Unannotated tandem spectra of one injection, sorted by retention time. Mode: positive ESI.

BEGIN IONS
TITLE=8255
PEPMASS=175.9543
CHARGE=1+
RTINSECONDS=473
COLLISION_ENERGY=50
47.8028 772
58.9457 774
80.4854 830
81.3958 819
84.4900 999
136.1413 857
143.6946 780
END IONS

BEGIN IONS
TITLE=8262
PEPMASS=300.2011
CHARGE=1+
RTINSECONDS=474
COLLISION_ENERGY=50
101.3367 992
122.8186 852
125.4894 902
131.6519 929
174.9242 999
END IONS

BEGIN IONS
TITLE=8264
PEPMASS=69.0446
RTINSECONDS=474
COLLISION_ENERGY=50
69.0448 999
END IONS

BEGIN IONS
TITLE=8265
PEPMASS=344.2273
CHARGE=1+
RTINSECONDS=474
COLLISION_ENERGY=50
60.7507 900
79.1183 999
86.9981 828
175.6547 871
END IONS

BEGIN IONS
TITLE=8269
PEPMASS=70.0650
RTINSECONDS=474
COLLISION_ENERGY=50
53.0806 288
70.0653 999
END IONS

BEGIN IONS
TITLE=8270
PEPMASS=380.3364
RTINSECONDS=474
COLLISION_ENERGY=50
53.7920 841
82.6511 996
133.5142 789
154.9543 999
202.2074 887
285.8311 836
END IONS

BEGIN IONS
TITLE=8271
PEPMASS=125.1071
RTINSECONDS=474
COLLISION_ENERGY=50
44.0271 160
48.4302 147
52.2876 153
55.8144 139
64.8517 154
66.1180 160
125.1073 999
END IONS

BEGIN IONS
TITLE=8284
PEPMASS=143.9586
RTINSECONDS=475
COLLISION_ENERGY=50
43.6984 236
44.8294 186
50.7294 187
72.0806 999
78.3152 214
103.7440 228
117.1141 194
END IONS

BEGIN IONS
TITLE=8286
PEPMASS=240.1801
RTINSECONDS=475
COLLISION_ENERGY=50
53.2529 938
59.1587 901
64.8430 899
74.2248 859
97.7350 974
121.7793 999
164.7925 939
END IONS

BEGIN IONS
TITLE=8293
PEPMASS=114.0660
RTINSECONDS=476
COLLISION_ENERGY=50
44.0494 958
58.0652 200
72.0808 369
86.0712 180
114.0659 999
END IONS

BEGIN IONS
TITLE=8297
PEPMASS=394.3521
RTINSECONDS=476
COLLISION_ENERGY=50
89.0596 743
149.0935 692
154.9091 721
323.2577 999
END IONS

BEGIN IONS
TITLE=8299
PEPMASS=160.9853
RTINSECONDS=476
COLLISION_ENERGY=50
57.6009 999
58.6353 844
END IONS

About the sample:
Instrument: Thermo Orbitrap Exploris 240
Run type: blank
Study: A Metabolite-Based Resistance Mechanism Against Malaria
